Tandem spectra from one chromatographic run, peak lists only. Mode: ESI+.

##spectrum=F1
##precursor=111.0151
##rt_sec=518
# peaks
97.952; 100
//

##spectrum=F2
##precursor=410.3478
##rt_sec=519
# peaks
130.051; 100 / 140.167; 25 / 169.023; 5 / 206.865; 5 / 337.405; 5 /
344.868; 27 / 353.235; 14 / 363.319; 17
//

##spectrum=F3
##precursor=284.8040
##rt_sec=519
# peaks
150.059; 82 / 158.972; 100 / 184.096; 52 / 204.850; 70 / 233.898; 38 /
234.901; 53 / 243.880; 58 / 245.841; 15 / 258.890; 71 / 259.012; 15 /
277.911; 86 / 279.901; 88
//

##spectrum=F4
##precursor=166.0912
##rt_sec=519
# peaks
125.073; 100
//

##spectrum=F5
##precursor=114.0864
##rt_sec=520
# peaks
114.052; 24 / 114.091; 100
//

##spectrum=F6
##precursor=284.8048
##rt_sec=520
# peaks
214.944; 61 / 233.901; 100 / 236.895; 61 / 247.910; 20 / 249.900; 41 /
258.888; 35 / 261.887; 52 / 263.888; 31 / 278.904; 25 / 279.905; 56 /
281.900; 36 / 283.145; 39
//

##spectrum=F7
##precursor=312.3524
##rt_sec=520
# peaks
151.146; 80 / 237.112; 82 / 252.835; 35 / 268.159; 100 / 282.843; 26
//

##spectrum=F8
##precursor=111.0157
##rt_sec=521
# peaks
98.957; 100
//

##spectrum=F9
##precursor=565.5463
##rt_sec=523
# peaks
281.295; 19 / 282.280; 60 / 283.284; 14 / 299.310; 25 / 300.311; 5 /
309.327; 13 / 309.385; 4 / 310.310; 100 / 311.313; 36 / 327.335; 17 /
328.340; 6 / 333.207; 3 / 393.296; 4 / 547.562; 3
//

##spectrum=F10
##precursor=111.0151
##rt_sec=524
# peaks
97.007; 87 / 98.962; 100 / 102.956; 60
//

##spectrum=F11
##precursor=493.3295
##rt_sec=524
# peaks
90.977; 70 / 127.112; 66 / 156.957; 100 / 180.874; 55 / 255.235; 48 /
326.120; 62 / 327.258; 86 / 327.824; 46 / 328.271; 48 / 329.252; 60 /
343.776; 79 / 454.914; 49 / 457.332; 45 / 458.797; 91
//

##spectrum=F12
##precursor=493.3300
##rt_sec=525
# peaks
149.039; 25 / 154.162; 7 / 158.949; 9 / 158.971; 10 / 177.131; 26 /
239.128; 26 / 249.990; 51 / 327.250; 100 / 378.826; 23 / 416.970; 35 /
455.305; 24 / 475.401; 20 / 487.440; 22 / 490.806; 40
//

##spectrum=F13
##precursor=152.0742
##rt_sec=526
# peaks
111.020; 100
//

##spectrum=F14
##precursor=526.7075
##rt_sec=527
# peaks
80.946; 17 / 117.961; 22 / 188.901; 17 / 190.902; 100 / 191.904; 13 /
192.904; 12 / 208.908; 16 / 209.909; 22 / 248.987; 21 / 284.815; 17 /
358.818; 22 / 395.754; 9 / 493.173; 12 / 524.975; 10
//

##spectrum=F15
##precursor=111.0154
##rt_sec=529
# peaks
99.512; 100 / 108.517; 51 / 109.514; 45
//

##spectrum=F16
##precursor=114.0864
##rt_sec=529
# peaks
114.090; 100 / 114.381; 4
//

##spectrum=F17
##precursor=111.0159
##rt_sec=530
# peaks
94.026; 44 / 99.948; 55 / 106.012; 100
//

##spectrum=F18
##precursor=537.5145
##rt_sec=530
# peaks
185.013; 6 / 190.898; 5 / 222.977; 6 / 281.295; 37 / 282.279; 100 /
283.283; 60 / 299.305; 24 / 300.307; 8 / 309.105; 5 / 404.183; 5 /
421.238; 5 / 456.710; 5 / 499.291; 7 / 504.859; 6
//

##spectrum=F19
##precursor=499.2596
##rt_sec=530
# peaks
246.101; 11 / 258.101; 49 / 284.815; 100 / 285.822; 38 / 286.819; 36 /
291.139; 44 / 297.161; 9 / 302.994; 28 / 330.847; 11 / 412.389; 49 /
422.041; 35 / 452.727; 27 / 497.078; 32 / 497.376; 38
//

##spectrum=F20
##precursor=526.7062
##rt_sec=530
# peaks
89.058; 26 / 190.902; 100 / 208.913; 41 / 255.247; 29 / 269.817; 34 /
285.948; 21 / 324.811; 16 / 358.787; 28 / 439.323; 16 / 468.982; 21 /
509.267; 15 / 519.430; 34 / 524.423; 26 / 524.609; 24
//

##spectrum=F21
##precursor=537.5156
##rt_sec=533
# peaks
281.294; 18 / 282.279; 100 / 283.282; 18 / 299.307; 26 / 300.308; 4 /
310.312; 3
//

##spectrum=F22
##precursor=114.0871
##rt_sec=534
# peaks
114.055; 15 / 114.089; 100 / 114.123; 25
//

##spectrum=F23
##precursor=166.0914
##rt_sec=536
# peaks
124.083; 100 / 125.081; 48 / 143.833; 13 / 148.082; 66 / 149.073; 52
//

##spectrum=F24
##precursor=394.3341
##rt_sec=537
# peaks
184.892; 26 / 191.908; 31 / 213.788; 18 / 221.156; 20 / 250.157; 19 /
252.162; 26 / 321.735; 11 / 322.253; 100 / 323.253; 95 / 323.692; 4 /
325.045; 11 / 325.728; 6 / 378.130; 15 / 392.324; 13
//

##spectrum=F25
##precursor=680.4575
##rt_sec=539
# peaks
152.088; 20 / 327.075; 30 / 383.142; 22 / 439.205; 31 / 440.203; 19 /
495.274; 64 / 496.268; 25 / 551.324; 47 / 552.340; 24 / 607.402; 33 /
608.386; 28 / 663.452; 100 / 664.458; 36 / 665.455; 30
//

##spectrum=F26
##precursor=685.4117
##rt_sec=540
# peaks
118.093; 48 / 175.131; 97 / 176.020; 58 / 190.904; 100 / 191.902; 54 /
233.173; 73 / 251.047; 50 / 383.231; 82 / 403.227; 68 / 459.758; 48 /
529.354; 51 / 572.367; 51 / 665.463; 61 / 669.313; 58
//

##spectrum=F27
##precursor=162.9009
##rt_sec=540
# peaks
94.065; 100 / 121.088; 80
//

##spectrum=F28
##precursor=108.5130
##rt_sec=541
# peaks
97.008; 68 / 99.509; 16 / 100.504; 67 / 108.514; 100
//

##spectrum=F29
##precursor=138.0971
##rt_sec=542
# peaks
137.066; 11 / 137.081; 22 / 137.117; 12 / 138.078; 10 / 138.104; 100
//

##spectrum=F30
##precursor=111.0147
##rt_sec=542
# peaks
74.935; 100 / 109.016; 36
//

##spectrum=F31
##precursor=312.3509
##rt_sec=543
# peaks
149.054; 100 / 198.128; 14 / 223.178; 20 / 228.140; 39 / 238.000; 87 /
306.865; 63 / 310.320; 80
//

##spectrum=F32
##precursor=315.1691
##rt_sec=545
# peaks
153.939; 75 / 276.190; 100 / 313.169; 69
//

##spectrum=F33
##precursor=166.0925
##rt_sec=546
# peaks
82.028; 82 / 97.086; 59 / 124.093; 100
//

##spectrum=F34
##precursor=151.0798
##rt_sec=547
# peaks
104.047; 100 / 109.079; 79
//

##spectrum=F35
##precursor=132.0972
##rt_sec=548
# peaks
86.094; 100 / 109.013; 25 / 112.019; 78 / 115.963; 35
//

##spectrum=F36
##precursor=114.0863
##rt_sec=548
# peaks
113.072; 19 / 114.092; 100
//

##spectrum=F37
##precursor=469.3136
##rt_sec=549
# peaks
81.064; 69 / 136.071; 66 / 141.042; 85 / 158.968; 100 / 185.116; 55 /
266.128; 49 / 279.907; 75 / 284.821; 52 / 302.253; 53 / 329.163; 54 /
352.805; 48 / 357.869; 52 / 400.848; 55 / 453.961; 52
//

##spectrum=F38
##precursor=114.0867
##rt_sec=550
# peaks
96.082; 12 / 114.090; 100
//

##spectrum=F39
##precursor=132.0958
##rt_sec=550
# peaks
86.095; 52 / 105.127; 5 / 132.099; 100
//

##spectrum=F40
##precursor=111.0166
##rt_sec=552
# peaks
98.958; 85 / 103.006; 100
//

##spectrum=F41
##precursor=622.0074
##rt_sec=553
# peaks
158.966; 64 / 174.975; 67 / 190.902; 89 / 284.081; 92 / 312.129; 87 /
413.972; 62 / 446.184; 57 / 457.686; 59 / 522.424; 68 / 535.445; 77 /
540.016; 89 / 577.384; 100 / 591.841; 68 / 605.295; 63
//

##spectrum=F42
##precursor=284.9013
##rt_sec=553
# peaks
90.979; 59 / 95.088; 74 / 153.089; 63 / 174.064; 61 / 187.986; 51 /
192.180; 65 / 194.870; 35 / 235.911; 45 / 242.874; 53 / 245.124; 43 /
261.917; 47 / 264.995; 32 / 270.919; 45 / 279.905; 100
//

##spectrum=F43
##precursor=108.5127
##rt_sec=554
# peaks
108.054; 49 / 108.080; 100
//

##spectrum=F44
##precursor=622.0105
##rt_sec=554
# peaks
168.006; 65 / 172.960; 67 / 269.939; 64 / 303.953; 62 / 310.948; 89 /
320.825; 76 / 331.969; 62 / 393.973; 94 / 414.959; 95 / 433.058; 64 /
539.997; 100 / 553.437; 76 / 558.033; 63 / 619.348; 80
//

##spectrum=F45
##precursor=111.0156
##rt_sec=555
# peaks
91.988; 100
//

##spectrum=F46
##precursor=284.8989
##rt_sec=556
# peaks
80.945; 70 / 198.830; 17 / 202.867; 45 / 227.111; 100 / 233.923; 50 /
243.884; 27 / 243.966; 16 / 251.909; 56 / 256.884; 57 / 263.897; 51 /
279.910; 89 / 280.913; 46
//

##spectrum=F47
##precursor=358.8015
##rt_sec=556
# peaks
188.905; 33 / 190.899; 100 / 191.903; 33 / 208.908; 41 / 227.819; 7 /
261.077; 31 / 270.916; 32 / 271.222; 37 / 282.178; 18 / 336.122; 36 /
357.245; 19
//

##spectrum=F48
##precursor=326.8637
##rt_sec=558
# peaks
90.975; 43 / 158.959; 100 / 259.084; 18 / 261.898; 14 / 281.909; 24 /
283.172; 29
//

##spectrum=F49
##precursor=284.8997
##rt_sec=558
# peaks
203.077; 85 / 206.080; 81 / 221.875; 59 / 227.082; 16 / 243.215; 15 /
244.864; 33 / 248.897; 39 / 261.891; 100 / 262.896; 59 / 279.916; 41 /
281.900; 71 / 283.148; 54
//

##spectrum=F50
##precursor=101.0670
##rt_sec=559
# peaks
100.075; 14 / 101.069; 100 / 101.087; 13 / 101.103; 9
//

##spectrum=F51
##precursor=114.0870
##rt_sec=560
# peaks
114.064; 11 / 114.089; 100
//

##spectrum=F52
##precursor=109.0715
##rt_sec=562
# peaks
87.005; 100
//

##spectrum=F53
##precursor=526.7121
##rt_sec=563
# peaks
190.903; 100 / 191.898; 15 / 192.886; 22 / 206.915; 14 / 208.911; 17 /
209.919; 18 / 243.927; 11 / 337.339; 10 / 413.113; 9 / 444.723; 6 /
476.441; 8 / 483.266; 7 / 488.699; 7
//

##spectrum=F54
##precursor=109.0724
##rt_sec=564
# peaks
108.083; 17 / 109.076; 100
//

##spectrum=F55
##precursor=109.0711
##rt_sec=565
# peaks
109.074; 100
//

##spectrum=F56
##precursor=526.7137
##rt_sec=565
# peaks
90.978; 27 / 184.891; 15 / 190.900; 100 / 191.900; 89 / 192.898; 25 /
208.916; 48 / 269.864; 18 / 319.219; 16 / 342.771; 26 / 358.830; 19 /
387.021; 18 / 413.265; 17 / 457.093; 19 / 524.979; 21
//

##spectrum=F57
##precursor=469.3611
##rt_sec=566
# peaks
154.085; 42 / 158.958; 32 / 287.175; 100 / 301.066; 23 / 304.827; 29 /
336.817; 48 / 344.091; 26 / 350.828; 24 / 374.914; 24 / 453.979; 17 /
467.360; 22
//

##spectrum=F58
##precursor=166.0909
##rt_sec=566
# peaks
118.947; 30 / 124.088; 37 / 125.068; 24 / 148.083; 15 / 153.068; 7 /
166.095; 100
//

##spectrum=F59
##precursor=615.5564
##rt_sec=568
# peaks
191.028; 68 / 223.089; 62 / 259.938; 67 / 290.827; 100 / 297.027; 88 /
298.957; 62 / 334.996; 56 / 385.257; 55 / 401.718; 62 / 447.211; 65 /
460.007; 77 / 498.350; 66 / 542.092; 64 / 614.022; 80
//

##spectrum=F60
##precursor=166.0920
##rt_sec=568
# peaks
80.949; 49 / 124.083; 45 / 135.966; 62 / 149.071; 48 / 149.088; 71 /
166.096; 100
//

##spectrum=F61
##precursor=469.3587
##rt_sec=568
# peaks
104.957; 73 / 135.014; 65 / 172.981; 100 / 184.883; 98 / 239.148; 68 /
250.098; 59 / 298.170; 67 / 302.854; 58 / 305.187; 65 / 312.794; 84 /
388.093; 51 / 449.035; 67 / 467.263; 65 / 467.369; 61
//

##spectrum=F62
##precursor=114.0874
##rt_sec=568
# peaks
83.059; 25 / 114.091; 100
//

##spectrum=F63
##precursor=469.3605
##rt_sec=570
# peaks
158.962; 100 / 162.904; 71 / 191.897; 61 / 208.919; 14 / 209.909; 59 /
254.817; 33 / 287.175; 59 / 334.862; 62 / 354.857; 36 / 365.046; 56 /
403.980; 48 / 405.273; 51 / 455.292; 38 / 467.352; 16
//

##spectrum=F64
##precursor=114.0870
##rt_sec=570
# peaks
85.697; 4 / 114.090; 100
//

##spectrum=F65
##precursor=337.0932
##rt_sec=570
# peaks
135.000; 56 / 173.152; 77 / 199.942; 76 / 204.965; 87 / 335.218; 100
//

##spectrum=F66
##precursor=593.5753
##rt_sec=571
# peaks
80.953; 7 / 205.145; 8 / 208.909; 10 / 216.915; 7 / 258.886; 9 /
286.832; 13 / 287.963; 8 / 304.947; 7 / 309.330; 20 / 310.310; 100 /
311.311; 24 / 325.189; 8 / 327.328; 14 / 539.371; 7
//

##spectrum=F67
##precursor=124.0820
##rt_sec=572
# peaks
83.058; 100 / 107.063; 37
//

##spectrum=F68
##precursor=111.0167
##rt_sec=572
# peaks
110.070; 100 / 111.066; 24 / 111.089; 40
//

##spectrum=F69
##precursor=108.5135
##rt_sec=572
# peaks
107.963; 69 / 108.060; 100
//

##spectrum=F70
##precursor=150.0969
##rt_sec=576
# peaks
109.070; 28 / 116.971; 37 / 132.968; 15 / 150.100; 100
//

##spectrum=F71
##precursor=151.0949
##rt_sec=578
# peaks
85.996; 21 / 100.019; 21 / 118.970; 76 / 141.066; 100
//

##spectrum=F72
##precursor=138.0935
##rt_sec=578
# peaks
80.948; 100
//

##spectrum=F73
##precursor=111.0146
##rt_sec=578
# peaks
100.514; 100 / 108.514; 60
//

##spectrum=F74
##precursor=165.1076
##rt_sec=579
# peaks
80.945; 40 / 124.088; 100 / 137.965; 22 / 145.089; 7
//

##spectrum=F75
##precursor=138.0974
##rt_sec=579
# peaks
99.078; 100
//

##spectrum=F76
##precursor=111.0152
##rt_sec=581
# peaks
100.507; 100 / 108.514; 22
//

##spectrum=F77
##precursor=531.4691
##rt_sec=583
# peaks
158.960; 39 / 174.028; 27 / 215.149; 24 / 226.945; 100 / 254.880; 33 /
296.958; 28 / 302.952; 41 / 302.988; 18 / 308.969; 23 / 316.850; 20 /
317.019; 20 / 512.290; 27 / 524.896; 26 / 529.379; 27
//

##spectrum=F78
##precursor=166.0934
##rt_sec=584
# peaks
98.057; 12 / 107.975; 19 / 124.087; 15 / 125.066; 3 / 150.001; 4 /
159.082; 3 / 166.095; 100
//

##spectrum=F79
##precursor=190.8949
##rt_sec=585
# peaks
148.945; 100 / 185.967; 23
//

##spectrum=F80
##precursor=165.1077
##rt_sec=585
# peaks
124.085; 80 / 137.072; 32 / 147.105; 52 / 165.110; 100
//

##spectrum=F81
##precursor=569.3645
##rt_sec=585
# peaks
140.068; 45 / 182.876; 63 / 192.946; 74 / 259.136; 67 / 282.273; 56 /
310.311; 100 / 333.050; 47 / 358.816; 51 / 396.908; 59 / 451.328; 92 /
457.287; 68 / 531.724; 93 / 558.241; 43 / 567.248; 31
//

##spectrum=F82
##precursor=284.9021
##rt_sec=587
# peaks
158.966; 47 / 197.174; 16 / 217.894; 100 / 218.083; 80 / 218.919; 83 /
233.917; 74 / 246.010; 86 / 261.905; 70 / 267.140; 46 / 282.958; 55 /
283.146; 35
//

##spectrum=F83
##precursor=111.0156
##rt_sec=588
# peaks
99.508; 90 / 108.516; 100
//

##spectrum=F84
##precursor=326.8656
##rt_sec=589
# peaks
80.945; 6 / 90.975; 45 / 135.004; 12 / 142.894; 3 / 158.964; 100 /
159.962; 11 / 176.974; 32 / 189.983; 9 / 190.902; 13 / 191.906; 8 /
261.898; 7 / 282.900; 8 / 325.272; 9
//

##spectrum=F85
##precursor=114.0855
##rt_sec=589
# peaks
113.089; 28 / 114.091; 100 / 114.122; 11
//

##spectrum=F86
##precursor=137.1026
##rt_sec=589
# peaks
119.974; 100
//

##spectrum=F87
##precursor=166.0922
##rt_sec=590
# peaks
109.077; 33 / 124.071; 50 / 124.087; 100 / 148.085; 36 / 149.081; 37
//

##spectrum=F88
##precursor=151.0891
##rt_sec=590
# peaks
82.943; 37 / 111.068; 77 / 124.074; 43 / 133.974; 45 / 151.088; 100
//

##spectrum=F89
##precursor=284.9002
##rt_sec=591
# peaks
80.948; 68 / 82.959; 37 / 96.078; 33 / 151.084; 22 / 216.923; 100 /
218.918; 23 / 220.890; 34 / 242.097; 37 / 282.278; 33
//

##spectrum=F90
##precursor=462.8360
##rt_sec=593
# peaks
90.976; 28 / 91.007; 21 / 158.961; 71 / 226.950; 100 / 252.875; 28 /
258.956; 33 / 268.966; 11 / 279.979; 12 / 282.818; 20 / 294.935; 14 /
326.877; 29 / 336.961; 14 / 393.882; 18 / 447.390; 11
//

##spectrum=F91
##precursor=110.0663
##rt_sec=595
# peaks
95.062; 16 / 106.016; 19 / 110.069; 100
//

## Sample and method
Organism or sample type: Homo sapiens
Acquired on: maXis
Study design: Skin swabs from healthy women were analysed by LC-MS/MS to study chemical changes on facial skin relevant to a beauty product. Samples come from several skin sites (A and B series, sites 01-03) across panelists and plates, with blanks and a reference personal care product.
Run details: clinical group: healthy; method: C18 reverse phase, ESI positive, maXis; material: facial skin swab; extract: ethanol-water 1:1
Project: Shiseido skin samples
Tags: skin, beauty products
Repository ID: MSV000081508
